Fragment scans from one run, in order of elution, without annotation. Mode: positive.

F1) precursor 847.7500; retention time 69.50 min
830.944:100;
576.669:51;
575.698:45;
549.641:40;
548.637:27;
550.646:25;
830.109:21;
577.766:21;
574.665:20;
578.691:19;
812.981:15;
547.624:14;
662.830:14;
603.708:14;
602.696:13;
604.763:11;
595.626:9;
573.769:9;
829.101:7;
535.619:7;
601.790:6;
546.726:5

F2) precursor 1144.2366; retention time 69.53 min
580.886:100;
564.864:77;
1126.399:61;
583.771:27;
552.957:23;
1084.429:23;
1046.222:22;
609.666:22;
582.714:19;
540.729:16;
581.694:14;
805.990:13;
579.068:12;
805.044:11;
1042.230:11;
766.027:11;
1010.170:10;
917.241:10;
592.983:10;
1070.446:9;
896.312:9;
878.082:9

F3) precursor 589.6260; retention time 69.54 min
588.886:100;
589.849:31

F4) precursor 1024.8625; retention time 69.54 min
561.695:100;
464.475:74;
686.784:38;
714.755:19;
784.817:16;
1007.196:13;
279.325:6;
543.725:6;
562.347:5;
589.777:4;
465.110:4;
606.826:3;
1006.439:3;
474.405:2;
712.834:2;
436.450:2;
376.387:2;
588.870:2;
760.822:2;
364.370:1;
617.804:1;
702.642:1

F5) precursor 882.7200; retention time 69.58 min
866.093:100;
573.642:47;
865.240:41;
561.683:31;
587.782:28;
864.159:19;
549.757:17;
563.686:17;
585.721:16;
613.773:12;
611.678:11;
575.744:11;
848.129:10;
559.774:9;
601.741:8;
583.712:8;
597.844:8;
798.031:7;
571.801:7;
599.825:6;
609.667:5;
781.820:5

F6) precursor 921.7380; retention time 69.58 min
905.037:100;
904.123:60;
580.860:52;
600.722:37;
602.741:34;
599.769:34;
601.750:33;
862.986:19;
552.829:15;
575.739:15;
861.815:15;
625.788:15;
626.814:14;
624.750:14;
576.772:13;
598.791:12;
903.149:11;
623.735:10;
887.117:9;
622.754:9;
649.821:7;
597.882:7

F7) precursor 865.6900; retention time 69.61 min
865.698:100;
197.081:77;
198.084:24;
196.073:5;
109.101:4;
95.086:4;
135.117:3;
149.132:3;
163.148:3;
199.086:3;
123.117:3;
121.101:2;
235.096:2;
137.132:2;
834.676:2;
237.113:2;
682.646:2;
189.164:1;
203.179:1;
175.148:1;
150.135:1;
191.182:1

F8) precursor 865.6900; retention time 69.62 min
197.165:100;
848.083:60;
833.941:51;
198.102:30;
783.859:27;
809.951:26;
806.846:24;
668.833:23;
669.839:22;
715.834:17;
834.954:17;
613.790:15;
782.926:15;
550.684:15;
612.720:14;
655.836:14;
654.907:14;
728.753:13;
647.723:13;
847.129:13;
667.862:12;
822.994:11

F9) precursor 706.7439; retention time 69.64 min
671.945:100;
689.961:33;
689.000:16;
653.913:13;
670.935:5;
687.996:4;
632.991:4;
184.215:2;
613.800:2;
672.957:2;
674.922:2;
646.876:2;
191.182:2;
549.693:1;
623.032:1;
436.716:1;
661.006:1;
592.914:1

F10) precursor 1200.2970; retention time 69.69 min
620.901:100;
580.874:42;
613.821:38;
596.747:20;
641.847:17;
1182.497:16;
639.691:14;
597.673:13;
1140.246:12;
595.047:8;
638.792:8;
1068.402:6;
598.589:5;
621.693:5;
599.836:5;
606.926:5;
624.744:4;
614.770:4;
649.102:4;
1084.553:4;
623.508:4;
640.532:4

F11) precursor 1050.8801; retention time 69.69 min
587.713:100;
464.486:56;
712.801:26;
740.783:14;
784.824:13;
1033.184:10;
569.723:8;
465.144:4;
686.769:3;
632.835:3;
1032.424:3;
588.816:2;
463.661:2;
615.822:2;
810.940:2;
474.553:2;
287.330:1;
786.845:1;
614.902:1;
768.966:1

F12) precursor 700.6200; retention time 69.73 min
582.907:100;
683.848:66;
583.889:41;
581.898:32;
682.957:22;
681.994:11;
390.434:5;
580.875:4;
642.871:3;
572.873:3;
642.079:2;
571.801:2;
665.067:1;
559.742:1;
664.020:1;
643.991:1;
475.829:1;
584.848:1;
672.953:1;
655.073:1

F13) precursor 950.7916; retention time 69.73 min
580.639:100;
581.642:44;
184.073:18;
370.404:9;
109.101:2;
95.086:2;
562.629:1;
371.402:1;
121.101:1;
296.330:1

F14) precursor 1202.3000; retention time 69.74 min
622.859:100;
580.812:41;
641.735:27;
1184.392:8;
621.957:8;
650.964:7;
429.146:5;
597.563:5;
678.993:5;
581.782:4;
613.713:4;
620.921:3;
614.707:3;
1170.243:3;
1142.403:3;
643.818:3;
616.761:3;
596.620:3;
615.705:2;
281.097:2;
582.853:2;
599.713:2

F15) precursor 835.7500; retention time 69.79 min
723.584:100;
779.646:87;
541.380:9;
527.364:9;
667.525:9;
555.395:8;
513.349:8;
583.426:7;
499.334:7;
569.410:7;
485.316:7;
816.889:6;
597.440:6;
578.621:5;
471.297:5;
611.461:5;
652.597:5;
653.510:5;
817.891:5;
625.467:5;
562.627:4;
429.257:4

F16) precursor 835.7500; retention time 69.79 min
779.871:100;
723.803:8;
818.116:8;
817.244:5;
819.016:4;
776.738:3;
625.598:2;
709.869:2;
597.602:2;
563.689:2;
611.678:2;
695.686:2;
583.578:2;
780.966:2;
639.730:2;
555.693:2;
667.737:2;
681.755:2;
564.688:2;
653.713:2;
751.922:2;
562.768:2

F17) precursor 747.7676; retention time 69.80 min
730.013:100;
606.900:25;
730.993:14;
729.080:11;
712.083:10;
553.873:8;
184.152:7;
689.943:6;
716.004:4;
705.929:4;
688.075:4;
606.037:3;
720.058:3;
702.110:3;
713.207:3;
727.969:3;
703.160:3;
691.964:3;
550.862:2;
688.982:2;
631.944:2;
535.993:2

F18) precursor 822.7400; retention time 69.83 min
522.667:100;
523.656:99;
551.724:94;
550.726:89;
577.730:81;
576.744:66;
806.017:58;
549.711:43;
521.652:32;
605.756:17;
575.741:14;
548.694:13;
805.266:12;
604.770:12;
636.908:9;
590.866:6;
552.679:4;
578.711:4;
547.791:3;
766.976:3;
788.042:3;
579.806:3

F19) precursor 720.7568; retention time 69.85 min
703.929:100;
703.095:54;
685.942:33;
702.047:14;
664.035:5;
684.981:5;
664.901:5;
667.991:4;
535.712:4;
577.814:4;
663.047:4;
395.470:3;
579.719:3;
465.749:3;
479.706:3;
493.747:3;
660.919:3;
605.604:3;
688.935:2;
521.688:2;
507.685:2;
704.802:2

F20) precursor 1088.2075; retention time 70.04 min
1070.328:100;
1071.169:41;
1028.266:31;
1058.281:28;
750.059:23;
512.578:22;
527.755:22;
501.590:22;
1030.245:18;
526.613:17;
1012.337:14;
748.790:13;
485.594:12;
950.345:11;
972.218:10;
580.865:9;
502.507:9;
976.352:9;
1056.428:9;
646.824:9;
984.322:9;
994.214:8

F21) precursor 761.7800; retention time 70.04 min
184.073:100;
185.077:15;
125.000:1;
743.788:1

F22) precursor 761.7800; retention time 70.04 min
743.991:100;
184.126:64;
705.859:22;
745.037:19;
742.977:15;
726.080:12;
185.153:9;
703.963:7;
701.874:5;
704.936:5;
726.966:5;
506.351:5;
477.573:5;
688.078:4;
728.006:4;
702.970:4;
648.986:4;
591.879:4;
715.969:3

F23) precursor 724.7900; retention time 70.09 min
607.659:100;
669.537:32;
201.127:16;
606.651:16;
149.060:7;
97.101:6;
125.096:6;
123.117:5;
135.080:5;
109.101:5;
143.106:5;
111.117:5;
118.123:4;
246.186:4;
95.085:4;
706.707:4;
135.117:4;
149.096:3;
356.389:3;
202.131:3;
668.533:3;
142.080:3

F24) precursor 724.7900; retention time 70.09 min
706.958:100;
607.868:44;
606.859:32;
669.739:23;
689.955:19;
707.925:13;
689.050:11;
706.012:9;
688.307:3;
667.957:3;
668.776:2;
672.013:2;
592.901:2;
681.696:2;
364.451:2;
650.019:2;
390.415:1;
608.856:1;
679.001:1;
593.872:1;
667.056:1;
670.904:1

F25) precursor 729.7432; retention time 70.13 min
711.980:100;
711.078:14;
693.946:12;
603.862:11;
519.675:10;
645.919:9;
589.791:9;
561.763:8;
390.408:8;
547.757:8;
533.725:8;
673.901:8;
671.915:7;
391.404:7;
575.781:6;
617.730:6;
631.829:5;
659.905:5;
683.952:4;
669.909:3;
627.850:3;
672.916:3

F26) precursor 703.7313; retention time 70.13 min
685.972:100;
685.085:21;
686.978:16;
667.991:15;
645.943:13;
184.170:9;
661.944:9;
646.897:7;
643.888:6;
672.015:5;
647.987:5;
627.941:4;
645.028:3;
619.918:3;
654.051:3;
603.963:3;
391.463:2;
626.094:2;
667.021:2;
577.806:2;
643.010:2;
521.940:2

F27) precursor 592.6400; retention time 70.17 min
574.847:100;
382.577:54;
354.511:50;
338.518:33

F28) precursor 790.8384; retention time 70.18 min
605.711:100;
773.053:49;
774.057:17;
772.034:10;
734.998:6;
733.073:4;
492.696:4;
184.143:3;
554.820:3;
759.017:2;
755.157:2;
606.904:2;
731.028:2;
733.887:2;
732.080:2;
761.042:1;
746.001:1;
493.705:1;
553.945:1;
522.841:1;
744.992:1;
520.800:1

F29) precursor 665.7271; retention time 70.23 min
665.737:100;
356.389:26;
352.394:15;
357.392:15;
353.398:7;
300.327:6;
171.117:6;
646.723:5;
338.378:5;
647.729:4;
301.329:3;
339.381:2;
329.362:2;
227.180:2;
296.335:1;
582.623:1;
106.919:1;
272.296:1;
328.363:1;
358.296:1;
95.085:1;
597.412:1

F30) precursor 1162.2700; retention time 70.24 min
581.643:100;
580.640:50;
582.646:45;
296.333:1;
563.634:1;
353.400:1

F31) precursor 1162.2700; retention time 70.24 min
581.870:100;
582.851:52;
580.897:51;
583.735:2

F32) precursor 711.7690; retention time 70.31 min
580.639:100;
132.138:18;
594.655:13;
562.629:1

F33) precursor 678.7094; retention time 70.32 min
660.937:100;
659.927:82;
661.878:35;
590.839:16;
594.852:11;
357.187:7;
622.858:5;
576.859:4;
619.993:4;
536.799:3;
643.917:3;
651.001:3;
408.694:3;
619.226:3;
649.019:2;
620.911:2;
585.983:2;
325.243:2;
632.865:2;
621.878:2

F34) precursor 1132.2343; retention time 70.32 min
580.639:100;
552.608:97;
296.331:28;
324.362:7;
562.627:6;
534.598:6;
268.300:5;
352.393:4;
300.325:2;
282.315:1

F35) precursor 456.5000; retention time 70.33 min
301.329:100;
302.333:93;
300.326:28;
340.385:6;
410.468:3;
339.382:2;
312.352:2;
322.663:2;
204.795:2;
250.748:2;
242.264:2;
273.860:2;
416.701:2;
347.670:2;
205.895:2;
125.082:2;
111.058:2;
117.066:2;
342.919:1

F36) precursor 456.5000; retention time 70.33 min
303.203:100;
399.855:30;
411.903:27;
304.084:27;
439.654:27;
393.794:18;
396.411:17;
205.178:17;
420.480:15;
358.687:14;
437.683:14;
244.269:13;
344.337:10;
421.304:9;
424.680:8;
384.273:8;
133.168:7;
371.383:7;
213.267:7;
152.193:7;
401.807:6;
370.388:6

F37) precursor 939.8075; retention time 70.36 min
184.073:100;
921.900:65;
109.102:48;
95.086:43;
849.780:42;
123.117:40;
151.146:38;
327.202:38;
365.700:34;
668.790:34;
102.128:33;
895.558:33;
666.185:32;
107.919:32;
189.947:31;
896.883:31;
204.976:30;
318.832:30;
421.505:30;
157.097:29;
774.053:29;
899.447:29

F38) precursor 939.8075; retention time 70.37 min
922.193:100;
921.142:29;
923.173:14;
882.110:11;
880.169:10;
884.055:10;
881.198:9;
852.139:8;
904.117:7;
827.093:6;
908.341:6;
894.113:5;
828.167:5;
879.351:4;
850.223:4;
905.079:3;
849.164:3;
883.370:3;
866.153:3;
826.183:3;
824.139:3;
670.987:3

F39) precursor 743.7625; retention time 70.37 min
725.965:100;
685.925:10;
707.939:10;
365.437:8;
687.989:6;
725.085:6;
603.885:5;
323.397:5;
547.823:5;
295.324:5;
575.726:5;
683.963:5;
519.756:5;
561.732:4;
645.891:4;
267.336:4;
505.677:4;
659.985:4;
533.734:4;
281.349:4;
617.771:4;
253.316:4

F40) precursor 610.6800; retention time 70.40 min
592.107:100;
353.706:13;
352.724:10;
357.728:1

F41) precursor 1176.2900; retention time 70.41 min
595.659:100;
581.643:90;
596.662:50;
580.640:49;
582.646:46;
594.655:45;
352.393:2;
324.359:2;
283.319:2;
296.331:2;
325.369:2;
563.630:1;
577.652:1;
297.333:1;
282.315:1;
353.396:1;
610.677:1

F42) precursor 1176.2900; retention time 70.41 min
595.872:100;
581.866:92;
596.875:54;
580.879:52;
594.887:49;
582.847:45;
583.536:3;
567.919:2;
609.858:2;
598.246:1

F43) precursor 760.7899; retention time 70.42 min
744.018:100;
184.197:73;
742.965:68;
705.116:14;
726.095:12;
700.806:6;
725.067:5;
703.101:5;
618.042:4;
715.124:4;
478.545:3;
719.117:3;
729.113:3;
504.503:3;
524.900:3;
717.042:3;
733.146:3;
492.834:2;
408.692:2;
365.406:2;
685.035:2;
687.117:2

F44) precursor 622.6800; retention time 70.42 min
622.689:100;
300.326:13;
356.389:12;
592.640:6;
338.378:4;
282.316:4;
267.269:3;
604.677:3;
323.331:3;
296.331:3;
352.394:3;
298.311:2;
366.409:2;
354.373:2;
603.664:2;
310.347:2;
574.630:1;
328.358:1;
353.397:1;
309.335:1;
308.332:1

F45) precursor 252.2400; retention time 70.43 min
138.173:100;
140.167:88;
155.204:21;
113.128:11;
140.917:8;
166.176:5;
155.917:3;
192.249:3;
210.199:3

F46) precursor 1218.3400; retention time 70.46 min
609.674:100;
608.670:51;
610.678:48;
591.660:2;
352.394:2;
296.331:2;
297.334:1;
353.397:1

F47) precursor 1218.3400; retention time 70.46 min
609.932:100;
608.979:55;
610.872:47;
611.643:3

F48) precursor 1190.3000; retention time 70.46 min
609.673:100;
581.642:95;
610.677:52;
580.639:50;
608.670:46;
582.646:45;
595.661:5;
296.331:3;
591.661:3;
596.664:2;
594.654:2;
297.334:2;
563.626:2;
352.391:1;
353.396:1;
360.990:1;
562.613:1

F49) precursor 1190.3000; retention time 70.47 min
609.880:100;
581.849:90;
610.840:50;
608.896:48;
580.871:46;
582.848:45;
595.881:4;
594.883:3;
611.550:3;
596.903:2;
563.831:2;
591.888:1

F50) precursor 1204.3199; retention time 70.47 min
609.674:100;
595.659:93;
610.678:51;
594.655:49;
608.670:49;
596.662:45;
352.394:15;
296.331:14;
353.397:13;
297.335:9;
282.316:7;
577.647:6;
591.665:5;
283.321:4;
592.667:3;
576.649:3;
338.378:3;
590.660:3;
354.400:3;
578.651:3;
356.387:2;
339.383:2

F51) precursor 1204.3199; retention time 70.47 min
595.861:100;
609.876:100;
610.859:56;
594.883:53;
596.860:50;
608.880:47;
611.813:2;
597.720:1

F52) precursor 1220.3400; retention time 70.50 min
610.677:100;
609.674:65;
611.680:65;
612.683:17;
608.669:16;
592.659:2;
297.334:2;
353.400:2;
591.671:1

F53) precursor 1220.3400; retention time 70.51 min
610.871:100;
609.906:74;
611.854:70;
608.877:18;
612.845:17;
592.855:1

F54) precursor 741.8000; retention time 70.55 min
610.677:100;
609.673:35;
132.138:17;
741.799:10;
133.141:6;
608.669:5

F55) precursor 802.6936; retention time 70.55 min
746.703:100;
184.073:38;
784.826:13;
109.101:8;
546.457:7;
745.695:5;
95.086:5;
524.481:5;
609.666:4;
552.509:4;
123.117:4;
121.101:4;
435.258:4;
507.983:4;
308.367:4;
695.078:3;
384.332:3;
342.174:3;
745.004:3;
338.884:3;
179.911:3;
608.677:3

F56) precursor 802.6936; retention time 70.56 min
746.962:100;
608.937:74;
785.091:56;
745.966:17;
574.767:12;
546.658:12;
545.739:11;
784.276:7;
747.694:6;
573.766:6;
184.116:5;
743.205:5;
757.064:5;
786.115:5;
767.121:5;
536.831:3;
771.117:3;
728.970:3;
524.827:3;
550.672:3;
727.050:3;
761.162:3

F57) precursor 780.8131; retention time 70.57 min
762.948:100;
745.944:61;
763.903:36;
390.433:35;
716.032:29;
762.090:27;
721.744:23;
728.094:21;
720.876:14;
722.977:13;
718.029:11;
673.993:9;
745.086:9;
693.043:9;
746.988:9;
724.986:8;
698.144:8;
735.054:8;
737.021:7;
597.704:7;
656.050:7;
717.036:7

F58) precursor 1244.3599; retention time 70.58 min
637.906:100;
636.924:88;
608.830:56;
609.935:55;
683.816:11;
684.772:7;
1227.581:4;
657.594:4;
610.926:3;
638.856:2;
591.896:2;
581.867:2;
664.941:2;
665.944:2;
658.640:2;
668.776:2;
686.914:1;
652.207:1;
875.969:1;
907.181:1;
655.842:1;
712.172:1

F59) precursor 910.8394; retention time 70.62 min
876.045:100;
894.043:93;
589.752:59;
611.736:46;
637.770:44;
893.289:40;
587.670:32;
577.701:31;
601.768:27;
892.114:21;
641.756:16;
651.743:16;
591.727:15;
615.798:12;
575.773:11;
625.779:8;
863.836:8;
613.668:8;
639.702:7;
537.687:7;
627.767:5;
573.741:5

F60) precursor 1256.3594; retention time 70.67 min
669.904:100;
649.001:75;
1238.365:55;
653.979:33;
943.180:31;
614.036:23;
1136.976:21;
1154.574:20;
670.709:20;
1234.809:15;
676.939:14;
627.197:14;
695.779:13;
697.935:13;
605.832:12;
651.772:9;
424.335:9;
591.300:8;
704.526:8;
608.901:7;
926.042:6;
917.247:6

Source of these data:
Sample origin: Homo sapiens
Acquired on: LTQ Orbitrap Velos
Method: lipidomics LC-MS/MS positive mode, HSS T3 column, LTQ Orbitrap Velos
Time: 12 h
Treatment: icMERS-CoV infection
Material: primary human airway epithelial cells
Data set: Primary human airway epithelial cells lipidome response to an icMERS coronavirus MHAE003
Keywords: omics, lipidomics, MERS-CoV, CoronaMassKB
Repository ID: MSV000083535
